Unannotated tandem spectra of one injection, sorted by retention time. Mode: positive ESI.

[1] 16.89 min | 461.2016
m/z | intensidade
---: | ---:
283.121 | 999
255.121 | 281
312.157 | 231
311.154 | 221
284.126 | 155
254.076 | 113
299.122 | 99
313.163 | 89
285.130 | 78
268.120 | 73
377.124 | 59
166.096 | 56
331.091 | 55
300.117 | 53

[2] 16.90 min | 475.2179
m/z | intensidade
---: | ---:
100.101 | 999
296.130 | 457
302.931 | 380
283.121 | 352
284.119 | 346
299.121 | 323
238.113 | 304
253.191 | 300
313.060 | 296
218.014 | 295
313.161 | 246
269.136 | 227
178.956 | 206
300.859 | 178

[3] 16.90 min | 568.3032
m/z | intensidade
---: | ---:
100.048 | 999
544.335 | 554
354.073 | 546
352.876 | 446
125.059 | 409
131.071 | 393
416.971 | 231
269.063 | 208
228.130 | 170
366.836 | 143
184.068 | 133
548.476 | 116
169.824 | 114
197.049 | 114

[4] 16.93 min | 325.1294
m/z | intensidade
---: | ---:
202.907 | 999
184.897 | 354
170.866 | 215
171.868 | 211
156.870 | 201
152.902 | 183
186.917 | 183
155.869 | 148
116.977 | 119
128.878 | 108
111.876 | 104
123.049 | 98
128.967 | 92
325.130 | 89

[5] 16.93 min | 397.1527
m/z | intensidade
---: | ---:
241.965 | 999
186.104 | 457
220.923 | 443
227.802 | 416
150.060 | 413
162.911 | 380
284.836 | 343
244.882 | 334
278.905 | 313
161.057 | 279
138.960 | 267
280.886 | 257
292.859 | 257
258.953 | 252

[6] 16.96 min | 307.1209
m/z | intensidade
---: | ---:
217.051 | 999
161.062 | 958
202.027 | 641
118.041 | 405
174.031 | 370
218.052 | 316
146.035 | 295
133.064 | 290
189.056 | 283
103.052 | 268
133.999 | 250
105.067 | 213
106.009 | 100
162.067 | 92

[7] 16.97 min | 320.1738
m/z | intensidade
---: | ---:
182.908 | 999
100.049 | 615
142.952 | 576
216.045 | 553
278.094 | 501
117.067 | 426
143.915 | 411
215.881 | 379
110.096 | 356
202.028 | 341
226.869 | 320
122.953 | 291
146.930 | 290
105.071 | 285

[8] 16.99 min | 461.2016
m/z | intensidade
---: | ---:
283.122 | 999
284.126 | 242
311.154 | 163
299.117 | 156
255.126 | 133
312.160 | 122
166.098 | 76
285.136 | 74
282.113 | 70
254.077 | 67
256.104 | 54
313.168 | 42
377.128 | 40
300.120 | 36

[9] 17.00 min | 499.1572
m/z | intensidade
---: | ---:
188.118 | 999
422.832 | 789
393.819 | 547
348.837 | 530
249.931 | 512
291.907 | 491
253.104 | 444
408.831 | 428
182.967 | 355
279.147 | 345
253.144 | 338
331.927 | 264
382.951 | 190
381.780 | 127

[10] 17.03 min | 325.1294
m/z | intensidade
---: | ---:
202.912 | 999
220.883 | 394
140.910 | 258
170.865 | 212
101.023 | 193
264.891 | 169
144.936 | 163
220.920 | 160
152.984 | 134
103.943 | 134
180.933 | 133
146.917 | 131
198.002 | 131
183.035 | 126

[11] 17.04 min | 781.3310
m/z | intensidade
---: | ---:
289.109 | 999
475.216 | 994
217.052 | 731
307.123 | 517
476.221 | 515
218.056 | 232
477.214 | 151
290.110 | 136
666.898 | 87
311.147 | 83
590.760 | 72
268.104 | 72
308.127 | 58
189.045 | 56

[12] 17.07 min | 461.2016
m/z | intensidade
---: | ---:
283.121 | 999
284.125 | 194
299.117 | 170
312.160 | 161
311.150 | 157
254.085 | 111
313.168 | 87
285.130 | 78
282.115 | 72
300.117 | 68
255.126 | 68
166.098 | 53
296.125 | 32
377.134 | 31

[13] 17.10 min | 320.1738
m/z | intensidade
---: | ---:
100.050 | 999
112.079 | 994
220.923 | 767
198.929 | 764
127.048 | 723
183.910 | 713
200.923 | 670
202.915 | 646
113.025 | 594
132.918 | 579
129.950 | 493
186.032 | 450
130.953 | 396
262.081 | 396

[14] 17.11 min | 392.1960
m/z | intensidade
---: | ---:
100.050 | 999
156.897 | 895
166.963 | 749
220.919 | 701
193.084 | 700
111.079 | 679
319.912 | 640
161.060 | 559
131.086 | 551
171.129 | 473
258.859 | 468
136.931 | 428
165.015 | 427
127.035 | 391

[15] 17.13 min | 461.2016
m/z | intensidade
---: | ---:
283.123 | 999
284.125 | 238
311.152 | 168
312.162 | 131
254.083 | 117
299.114 | 104
255.121 | 65
282.115 | 65
285.135 | 44
255.080 | 44
313.168 | 44
300.119 | 39
461.199 | 39
256.101 | 37

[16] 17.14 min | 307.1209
m/z | intensidade
---: | ---:
217.053 | 999
202.028 | 575
161.059 | 462
146.039 | 356
189.054 | 347
133.064 | 314
118.044 | 186
134.002 | 152
103.052 | 138
174.029 | 137
218.054 | 130
105.072 | 102
106.008 | 79
147.039 | 78

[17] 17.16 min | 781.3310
m/z | intensidade
---: | ---:
475.215 | 999
289.112 | 736
307.118 | 599
217.051 | 539
476.220 | 261
100.099 | 200
290.119 | 117
308.129 | 98
218.055 | 96
477.220 | 75
476.338 | 33
287.088 | 31
163.051 | 23
311.151 | 21

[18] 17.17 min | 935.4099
m/z | intensidade
---: | ---:
475.217 | 999
461.203 | 597
476.217 | 291
462.204 | 170
477.219 | 97
463.202 | 93
311.151 | 41
100.108 | 37
498.171 | 23
173.047 | 20

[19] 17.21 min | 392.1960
m/z | intensidade
---: | ---:
100.049 | 999
123.054 | 744
122.098 | 673
147.989 | 557
214.862 | 533
218.026 | 525
256.011 | 449
121.059 | 446
270.881 | 378
179.846 | 366
136.069 | 342
227.966 | 311
117.069 | 268
217.042 | 234

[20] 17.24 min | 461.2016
m/z | intensidade
---: | ---:
283.124 | 999
284.124 | 298
299.118 | 231
312.159 | 215
311.157 | 213
254.079 | 198
255.117 | 126
285.134 | 118
331.085 | 114
282.119 | 84
301.122 | 77
136.051 | 74
300.113 | 74
256.101 | 60

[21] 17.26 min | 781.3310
m/z | intensidade
---: | ---:
475.217 | 999
307.120 | 622
289.110 | 566
217.049 | 519
476.221 | 175
100.099 | 160
308.124 | 140
290.113 | 121
477.221 | 95
161.062 | 47
218.049 | 47
590.873 | 29
378.126 | 29
101.109 | 23

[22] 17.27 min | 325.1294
m/z | intensidade
---: | ---:
202.908 | 999
220.921 | 555
184.899 | 356
170.866 | 249
156.962 | 226
232.868 | 220
137.925 | 215
152.900 | 184
140.944 | 157
171.869 | 152
160.913 | 140
155.882 | 121
132.967 | 120
140.903 | 114

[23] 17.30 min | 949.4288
m/z | intensidade
---: | ---:
475.217 | 999
476.220 | 364
477.216 | 111
100.100 | 45
478.220 | 24

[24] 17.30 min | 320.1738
m/z | intensidade
---: | ---:
100.048 | 999
184.903 | 704
198.918 | 378
171.067 | 295
183.114 | 258
189.053 | 194
262.888 | 180
164.912 | 179
220.915 | 169
218.912 | 164
200.928 | 151
196.963 | 134
125.059 | 127
102.919 | 124

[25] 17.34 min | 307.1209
m/z | intensidade
---: | ---:
217.052 | 999
161.061 | 671
202.027 | 367
189.054 | 341
146.036 | 330
118.041 | 274
133.063 | 211
218.052 | 173
134.000 | 121
145.064 | 112
113.968 | 107
173.061 | 107
147.038 | 105
134.073 | 102

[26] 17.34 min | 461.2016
m/z | intensidade
---: | ---:
283.122 | 999
284.130 | 267
299.110 | 223
255.122 | 210
311.154 | 192
312.153 | 120
121.048 | 120
285.125 | 118
296.129 | 110
183.087 | 97
227.126 | 97
244.983 | 85
255.081 | 82
278.976 | 80

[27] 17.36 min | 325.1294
m/z | intensidade
---: | ---:
104.958 | 999
149.964 | 496
201.921 | 449
202.910 | 384
122.988 | 361
154.831 | 336
142.018 | 335
117.939 | 330
144.942 | 324
200.928 | 282
178.897 | 268
220.920 | 245
171.865 | 211
173.095 | 199

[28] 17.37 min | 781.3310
m/z | intensidade
---: | ---:
475.218 | 999
289.115 | 630
217.052 | 484
308.125 | 381
476.217 | 334
307.122 | 324
477.221 | 160
451.070 | 94
418.129 | 60
614.798 | 52
478.202 | 50
290.113 | 47
445.405 | 46
101.109 | 44

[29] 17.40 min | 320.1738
m/z | intensidade
---: | ---:
202.911 | 999
142.993 | 758
177.060 | 731
128.968 | 693
144.920 | 686
105.021 | 603
141.970 | 532
153.076 | 447
220.918 | 425
186.914 | 370
196.968 | 351
126.061 | 309
104.989 | 300
120.949 | 299

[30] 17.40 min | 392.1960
m/z | intensidade
---: | ---:
100.049 | 999
210.866 | 512
109.983 | 340
175.067 | 305
209.133 | 293
174.101 | 287
323.805 | 194
166.907 | 174
229.043 | 167
246.158 | 151
258.843 | 145
163.087 | 137
140.913 | 131
226.891 | 130

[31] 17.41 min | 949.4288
m/z | intensidade
---: | ---:
475.218 | 999
476.219 | 283
477.208 | 181
311.157 | 54
395.775 | 48
189.083 | 31
327.150 | 25
375.112 | 21

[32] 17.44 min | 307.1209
m/z | intensidade
---: | ---:
217.051 | 999
202.027 | 676
133.067 | 599
161.060 | 548
218.053 | 436
146.036 | 348
189.054 | 316
118.043 | 256
174.031 | 233
203.029 | 231
162.060 | 189
202.906 | 156
105.070 | 140
133.994 | 117

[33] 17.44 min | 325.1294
m/z | intensidade
---: | ---:
202.915 | 999
220.918 | 551
141.070 | 399
131.022 | 360
102.938 | 271
105.994 | 232
149.100 | 223
244.877 | 208
140.950 | 205
176.949 | 186
128.958 | 162
206.940 | 161
172.853 | 158
200.940 | 157

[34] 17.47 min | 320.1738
m/z | intensidade
---: | ---:
202.905 | 999
100.043 | 539
229.014 | 385
109.067 | 345
105.073 | 280
158.955 | 274
173.897 | 265
202.089 | 240
105.033 | 218
182.939 | 192
161.911 | 187
143.078 | 149
140.965 | 133
194.033 | 124

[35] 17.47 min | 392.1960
m/z | intensidade
---: | ---:
212.908 | 999
100.050 | 770
238.865 | 679
255.846 | 418
294.918 | 406
276.947 | 395
260.921 | 385
112.993 | 360
198.943 | 355
273.832 | 328
292.855 | 309
281.104 | 274
259.938 | 266
258.003 | 257

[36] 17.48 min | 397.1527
m/z | intensidade
---: | ---:
222.973 | 999
328.156 | 678
222.907 | 672
272.850 | 668
228.908 | 650
204.907 | 582
237.986 | 503
248.957 | 474
161.057 | 396
387.037 | 383
218.915 | 365
227.866 | 302
192.020 | 249
281.248 | 239

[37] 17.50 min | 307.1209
m/z | intensidade
---: | ---:
217.051 | 999
161.061 | 680
202.029 | 517
189.059 | 331
146.038 | 246
133.064 | 227
133.998 | 212
118.042 | 206
174.035 | 203
103.056 | 180
203.032 | 114
160.054 | 99
147.042 | 94
202.910 | 89

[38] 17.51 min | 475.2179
m/z | intensidade
---: | ---:
100.099 | 999
283.120 | 482
311.159 | 239
285.139 | 161
299.128 | 148
312.147 | 140
212.059 | 135
145.009 | 122
297.146 | 104
160.074 | 97
284.119 | 95
179.059 | 89
254.079 | 83
255.129 | 78

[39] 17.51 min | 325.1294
m/z | intensidade
---: | ---:
202.910 | 999
179.027 | 866
220.921 | 731
281.149 | 714
184.905 | 675
158.885 | 536
204.916 | 459
122.074 | 455
128.941 | 451
186.917 | 429
210.882 | 404
188.925 | 382
109.027 | 322
140.947 | 286

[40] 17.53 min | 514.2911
m/z | intensidade
---: | ---:
100.044 | 999
200.941 | 394
253.140 | 390
308.087 | 346
133.081 | 315
421.100 | 308
215.132 | 292
120.080 | 250
335.910 | 220
438.812 | 165
510.925 | 159
395.793 | 157
361.369 | 143
327.216 | 135

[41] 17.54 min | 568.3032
m/z | intensidade
---: | ---:
254.125 | 999
100.047 | 661
127.045 | 405
382.996 | 285
136.061 | 259
356.011 | 249
513.216 | 205
340.870 | 181
325.153 | 179
389.121 | 175
391.863 | 156
442.888 | 116
451.755 | 103
358.961 | 102

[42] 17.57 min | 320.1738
m/z | intensidade
---: | ---:
100.048 | 999
111.935 | 550
195.025 | 507
202.907 | 448
142.978 | 431
164.833 | 305
101.049 | 258
182.909 | 237
102.949 | 212
153.131 | 198
303.153 | 179
168.910 | 147
100.077 | 132
200.931 | 129

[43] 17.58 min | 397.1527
m/z | intensidade
---: | ---:
280.883 | 999
194.048 | 717
253.840 | 544
202.912 | 542
111.080 | 475
172.881 | 460
149.002 | 401
176.090 | 393
232.874 | 350
220.929 | 325
200.943 | 301
282.895 | 259
274.856 | 226
205.840 | 201

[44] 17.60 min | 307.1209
m/z | intensidade
---: | ---:
217.052 | 999
161.060 | 676
202.032 | 397
146.038 | 334
133.066 | 307
174.033 | 259
105.072 | 213
189.053 | 196
118.041 | 191
218.055 | 126
131.046 | 126
229.052 | 114
134.001 | 102
162.062 | 95

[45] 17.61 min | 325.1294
m/z | intensidade
---: | ---:
202.913 | 999
140.914 | 376
116.972 | 375
162.920 | 366
262.887 | 361
220.918 | 350
246.885 | 324
200.921 | 293
118.988 | 275
144.938 | 245
150.911 | 232
110.955 | 231
171.867 | 230
157.958 | 198

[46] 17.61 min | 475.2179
m/z | intensidade
---: | ---:
100.102 | 999
283.122 | 686
102.058 | 410
312.161 | 286
127.038 | 260
155.031 | 253
311.147 | 244
301.066 | 218
299.116 | 206
295.073 | 175
327.140 | 174
301.806 | 165
101.107 | 165
185.058 | 161

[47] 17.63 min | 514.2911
m/z | intensidade
---: | ---:
136.055 | 999
117.055 | 909
268.102 | 646
346.884 | 643
365.816 | 630
416.897 | 472
237.102 | 439
229.912 | 407
238.918 | 388
335.116 | 358
245.047 | 327
215.120 | 320
202.027 | 302
404.803 | 290

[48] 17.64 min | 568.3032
m/z | intensidade
---: | ---:
121.078 | 999
157.095 | 870
129.100 | 550
244.885 | 521
441.800 | 500
494.694 | 448
271.077 | 440
309.148 | 383
270.971 | 379
356.823 | 318
101.045 | 274
100.861 | 251
249.086 | 250
246.013 | 208

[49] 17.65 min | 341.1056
m/z | intensidade
---: | ---:
202.914 | 999
220.921 | 489
157.044 | 407
162.905 | 259
134.956 | 258
248.907 | 223
147.088 | 221
170.863 | 162
139.967 | 157
162.050 | 144
114.950 | 142
195.069 | 134
192.170 | 122
196.089 | 102

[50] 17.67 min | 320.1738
m/z | intensidade
---: | ---:
100.047 | 999
147.052 | 851
202.914 | 738
184.893 | 686
151.045 | 596
187.912 | 473
157.959 | 471
235.867 | 460
142.916 | 443
105.028 | 422
182.931 | 299
125.060 | 260
186.949 | 253
103.998 | 233

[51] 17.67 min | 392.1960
m/z | intensidade
---: | ---:
188.928 | 999
317.771 | 846
135.080 | 629
136.063 | 615
158.013 | 561
147.114 | 393
257.772 | 352
198.880 | 344
212.901 | 325
232.080 | 312
216.917 | 284
242.896 | 277
119.036 | 266
166.901 | 260

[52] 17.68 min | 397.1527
m/z | intensidade
---: | ---:
220.926 | 999
136.924 | 792
200.921 | 770
149.038 | 580
247.867 | 471
251.961 | 464
216.887 | 439
189.122 | 408
244.873 | 379
214.930 | 339
114.948 | 275
193.106 | 262
163.067 | 250
141.975 | 243

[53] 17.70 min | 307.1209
m/z | intensidade
---: | ---:
217.052 | 999
161.061 | 492
202.028 | 490
218.055 | 367
174.028 | 303
146.037 | 282
118.044 | 251
133.064 | 223
189.056 | 218
128.944 | 135
203.028 | 129
115.057 | 111
140.955 | 104
160.055 | 98

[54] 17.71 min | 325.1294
m/z | intensidade
---: | ---:
207.984 | 999
202.912 | 998
220.928 | 945
262.893 | 663
128.959 | 501
169.102 | 379
103.951 | 348
169.869 | 326
118.926 | 303
158.030 | 283
282.038 | 280
173.123 | 274
186.907 | 260
175.893 | 232

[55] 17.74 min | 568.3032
m/z | intensidade
---: | ---:
100.044 | 999
459.972 | 561
384.779 | 422
238.003 | 383
224.962 | 287
416.673 | 237
218.059 | 193
375.091 | 157
367.801 | 150
171.062 | 141
426.377 | 139
486.237 | 135
121.073 | 111
492.816 | 99

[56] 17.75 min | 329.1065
m/z | intensidade
---: | ---:
111.896 | 999
122.941 | 517
180.873 | 450
139.912 | 438
159.110 | 417
167.120 | 345
140.911 | 301
110.977 | 298
172.871 | 272
188.870 | 261
129.020 | 257
244.894 | 234
153.018 | 209
202.118 | 176

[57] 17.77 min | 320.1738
m/z | intensidade
---: | ---:
100.048 | 999
202.909 | 916
142.949 | 883
114.947 | 808
128.941 | 664
125.951 | 582
112.969 | 480
101.048 | 463
144.051 | 408
132.957 | 380
125.066 | 350
140.949 | 335
150.829 | 328
152.006 | 310

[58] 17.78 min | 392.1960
m/z | intensidade
---: | ---:
126.052 | 999
214.859 | 608
100.968 | 604
166.876 | 583
121.055 | 528
272.849 | 477
184.906 | 428
218.970 | 413
100.049 | 349
248.976 | 343
150.904 | 342
112.112 | 338
211.860 | 334
245.014 | 294

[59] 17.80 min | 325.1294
m/z | intensidade
---: | ---:
202.910 | 999
184.903 | 561
145.092 | 511
220.940 | 400
135.003 | 267
135.077 | 233
206.895 | 233
134.966 | 221
166.934 | 209
198.937 | 191
106.072 | 189
113.980 | 185
306.786 | 183
127.872 | 181

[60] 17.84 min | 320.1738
m/z | intensidade
---: | ---:
101.052 | 999
202.908 | 808
123.082 | 417
160.913 | 403
100.052 | 348
156.976 | 315
168.905 | 297
120.951 | 289
158.958 | 271
110.979 | 262
132.919 | 256
161.121 | 241
209.943 | 231
189.050 | 223

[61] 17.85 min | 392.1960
m/z | intensidade
---: | ---:
111.040 | 999
120.043 | 787
152.903 | 721
242.889 | 487
198.864 | 400
101.048 | 392
292.796 | 389
136.059 | 339
210.132 | 321
105.067 | 308
206.848 | 291
169.996 | 260
214.856 | 252
228.841 | 215

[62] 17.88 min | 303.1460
m/z | intensidade
---: | ---:
141.042 | 999
174.960 | 666
112.970 | 426
160.067 | 410
152.035 | 389
122.953 | 380
216.043 | 278
111.048 | 271
140.918 | 270
124.960 | 268
236.814 | 267
188.074 | 241
253.051 | 241
202.034 | 238

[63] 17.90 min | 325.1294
m/z | intensidade
---: | ---:
202.910 | 999
176.884 | 555
192.917 | 509
184.903 | 387
123.014 | 358
113.041 | 226
118.924 | 223
102.959 | 212
264.899 | 170
136.080 | 132
116.970 | 127
271.755 | 124
181.060 | 119
144.911 | 110

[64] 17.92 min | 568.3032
m/z | intensidade
---: | ---:
100.048 | 999
281.960 | 385
409.146 | 357
301.065 | 274
493.191 | 151
382.996 | 134
125.063 | 112
188.062 | 102
362.846 | 99
560.688 | 96
550.854 | 89
401.660 | 85
192.067 | 81
405.228 | 76

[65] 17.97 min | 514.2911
m/z | intensidade
---: | ---:
358.789 | 999
373.792 | 694
369.798 | 623
265.944 | 595
180.069 | 515
239.211 | 486
241.088 | 395
127.077 | 381
386.873 | 292
336.830 | 257
131.980 | 232
421.880 | 227
388.002 | 214
137.915 | 206

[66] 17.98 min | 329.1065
m/z | intensidade
---: | ---:
165.042 | 999
105.954 | 769
183.036 | 747
195.856 | 718
201.908 | 695
139.090 | 642
198.927 | 636
224.885 | 538
326.962 | 471
140.908 | 450
220.926 | 409
163.967 | 358
121.061 | 265
172.927 | 235

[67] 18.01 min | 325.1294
m/z | intensidade
---: | ---:
202.907 | 999
220.925 | 690
186.906 | 465
134.963 | 439
177.019 | 400
132.096 | 382
104.957 | 340
204.943 | 300
116.972 | 280
139.919 | 258
200.926 | 198
124.108 | 165
136.934 | 158
147.118 | 154

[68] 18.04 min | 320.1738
m/z | intensidade
---: | ---:
100.048 | 999
202.910 | 410
184.899 | 372
146.968 | 274
201.855 | 261
232.867 | 187
112.072 | 183
161.050 | 172
212.869 | 161
146.934 | 160
122.945 | 144
170.955 | 139
154.967 | 133
173.955 | 130

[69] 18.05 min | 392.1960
m/z | intensidade
---: | ---:
100.047 | 999
166.109 | 465
256.142 | 425
136.055 | 318
180.949 | 303
186.914 | 296
192.935 | 269
280.965 | 256
195.003 | 239
204.919 | 227
156.953 | 226
292.855 | 207
354.912 | 148
137.061 | 142

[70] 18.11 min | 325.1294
m/z | intensidade
---: | ---:
202.906 | 999
184.900 | 397
144.019 | 271
200.922 | 234
100.995 | 204
123.079 | 164
234.002 | 158
171.079 | 156
119.086 | 145
244.875 | 145
154.873 | 143
181.912 | 132
154.977 | 121
150.916 | 116

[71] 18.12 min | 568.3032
m/z | intensidade
---: | ---:
169.104 | 999
116.068 | 955
137.062 | 380
124.063 | 320
221.105 | 274
236.977 | 245
325.831 | 220
400.743 | 217
298.120 | 187
311.129 | 186
255.760 | 154
417.840 | 146
492.993 | 145
392.952 | 144

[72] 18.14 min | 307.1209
m/z | intensidade
---: | ---:
217.048 | 999
161.060 | 674
218.056 | 432
133.065 | 342
146.037 | 317
202.026 | 287
189.056 | 275
118.044 | 245
174.039 | 165
134.005 | 122
145.065 | 120
203.032 | 117
229.053 | 112
103.054 | 111

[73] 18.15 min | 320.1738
m/z | intensidade
---: | ---:
100.045 | 999
214.023 | 658
103.041 | 535
133.087 | 473
159.892 | 429
199.926 | 381
172.859 | 330
172.888 | 304
113.905 | 298
202.886 | 291
134.036 | 278
140.963 | 271
198.940 | 259
242.099 | 258

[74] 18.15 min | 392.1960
m/z | intensidade
---: | ---:
100.047 | 999
248.865 | 862
121.086 | 788
228.861 | 710
268.896 | 580
242.022 | 492
303.782 | 463
284.781 | 433
101.047 | 414
214.881 | 359
244.923 | 359
212.885 | 328
153.897 | 328
244.869 | 309

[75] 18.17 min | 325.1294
m/z | intensidade
---: | ---:
202.911 | 999
194.888 | 777
220.919 | 747
111.971 | 552
244.877 | 537
115.036 | 463
146.972 | 360
152.967 | 343
123.085 | 337
184.895 | 330
103.952 | 317
189.944 | 310
120.956 | 300
130.958 | 234

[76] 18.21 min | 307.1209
m/z | intensidade
---: | ---:
217.050 | 999
161.060 | 479
202.030 | 385
146.036 | 216
189.056 | 204
133.067 | 199
174.033 | 126
118.043 | 124
202.910 | 122
103.054 | 115
173.057 | 103
105.069 | 101
134.069 | 76
147.038 | 75

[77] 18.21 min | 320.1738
m/z | intensidade
---: | ---:
100.047 | 999
202.905 | 515
202.026 | 402
156.960 | 338
240.893 | 333
109.965 | 290
184.902 | 266
198.930 | 260
138.953 | 248
226.895 | 237
188.904 | 225
231.026 | 203
146.961 | 201
144.922 | 178

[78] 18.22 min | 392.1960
m/z | intensidade
---: | ---:
100.050 | 999
312.954 | 387
202.896 | 261
165.989 | 250
125.058 | 237
123.051 | 231
159.108 | 218
242.905 | 190
271.109 | 190
230.908 | 165
302.767 | 164
316.087 | 154
280.892 | 138
260.891 | 129

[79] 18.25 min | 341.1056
m/z | intensidade
---: | ---:
202.906 | 999
138.966 | 469
146.955 | 396
190.921 | 380
108.964 | 364
110.975 | 326
220.928 | 311
203.120 | 303
126.950 | 265
227.805 | 227
157.067 | 189
163.975 | 184
154.882 | 164
188.929 | 164

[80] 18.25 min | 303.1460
m/z | intensidade
---: | ---:
217.053 | 999
129.046 | 696
161.060 | 680
112.987 | 570
129.068 | 529
229.049 | 476
189.057 | 451
131.084 | 397
202.025 | 353
185.073 | 291
160.889 | 286
133.998 | 270
139.081 | 221
118.042 | 219

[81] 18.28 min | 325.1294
m/z | intensidade
---: | ---:
202.912 | 999
145.015 | 429
129.067 | 299
169.102 | 258
108.959 | 254
128.905 | 246
176.881 | 242
110.970 | 206
171.869 | 173
200.923 | 172
140.949 | 169
196.984 | 157
232.867 | 118
220.914 | 104

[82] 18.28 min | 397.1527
m/z | intensidade
---: | ---:
274.004 | 999
233.821 | 778
123.022 | 722
178.870 | 512
214.865 | 466
224.866 | 446
262.881 | 429
218.938 | 381
259.846 | 369
109.066 | 352
164.983 | 313
138.972 | 312
292.867 | 275
179.046 | 266

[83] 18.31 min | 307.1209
m/z | intensidade
---: | ---:
217.051 | 999
161.060 | 570
118.042 | 518
146.036 | 466
174.032 | 388
202.030 | 382
189.055 | 359
133.065 | 341
218.050 | 215
203.029 | 142
162.058 | 131
115.052 | 87
105.070 | 70
190.055 | 69

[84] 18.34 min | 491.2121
m/z | intensidade
---: | ---:
312.162 | 999
311.151 | 294
404.144 | 276
100.096 | 238
377.131 | 232
227.087 | 218
284.127 | 192
283.123 | 186
444.189 | 169
303.049 | 158
256.100 | 153
238.055 | 150
252.106 | 144
297.135 | 133

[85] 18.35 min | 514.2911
m/z | intensidade
---: | ---:
299.944 | 999
378.869 | 635
413.161 | 573
291.849 | 478
321.867 | 431
158.021 | 397
319.116 | 367
367.804 | 359
100.050 | 328
294.930 | 322
408.822 | 290
386.810 | 226
197.116 | 215
262.845 | 202

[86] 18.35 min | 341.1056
m/z | intensidade
---: | ---:
220.923 | 999
144.914 | 913
202.906 | 846
147.078 | 720
181.907 | 600
284.905 | 580
307.114 | 482
205.805 | 420
156.875 | 400
203.882 | 322
219.093 | 292
222.916 | 290
146.989 | 272
166.072 | 265

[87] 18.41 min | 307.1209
m/z | intensidade
---: | ---:
217.051 | 999
133.065 | 725
202.025 | 646
161.059 | 442
146.036 | 375
174.029 | 250
189.055 | 227
118.042 | 220
103.054 | 179
218.052 | 172
190.059 | 130
134.001 | 117
203.029 | 109
134.066 | 98

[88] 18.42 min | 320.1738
m/z | intensidade
---: | ---:
100.049 | 999
142.955 | 271
203.902 | 238
183.912 | 238
144.911 | 226
172.862 | 182
162.074 | 163
121.066 | 158
120.953 | 154
152.056 | 148
203.031 | 129
124.940 | 119
146.931 | 93
204.962 | 90

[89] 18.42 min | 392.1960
m/z | intensidade
---: | ---:
100.047 | 999
190.946 | 516
192.957 | 515
159.913 | 358
256.902 | 322
181.099 | 254
113.863 | 196
136.056 | 196
280.898 | 161
271.922 | 159
183.066 | 155
283.125 | 151
232.871 | 146
101.057 | 140

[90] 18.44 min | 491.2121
m/z | intensidade
---: | ---:
312.160 | 999
404.140 | 713
283.121 | 608
311.157 | 454
100.097 | 296
284.129 | 225
377.137 | 188
313.164 | 158
405.140 | 143
325.164 | 108
378.124 | 107
297.134 | 104
326.177 | 98
278.123 | 71

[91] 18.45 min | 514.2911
m/z | intensidade
---: | ---:
100.046 | 999
282.855 | 743
348.249 | 509
295.828 | 462
215.124 | 450
170.100 | 439
378.941 | 422
335.154 | 314
379.866 | 304
395.810 | 296
345.422 | 242
125.094 | 213
228.217 | 206
117.052 | 194

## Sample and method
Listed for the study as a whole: Human, Rat, Mouse, Monkey
Acquired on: 6530 QTOF/MS
Sample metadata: time: 4 h; material: liver microsomes
Dataset: sildenafil citrate in vitro metabolism data at human, rat, mouse, monkey, dog microsome
Accession: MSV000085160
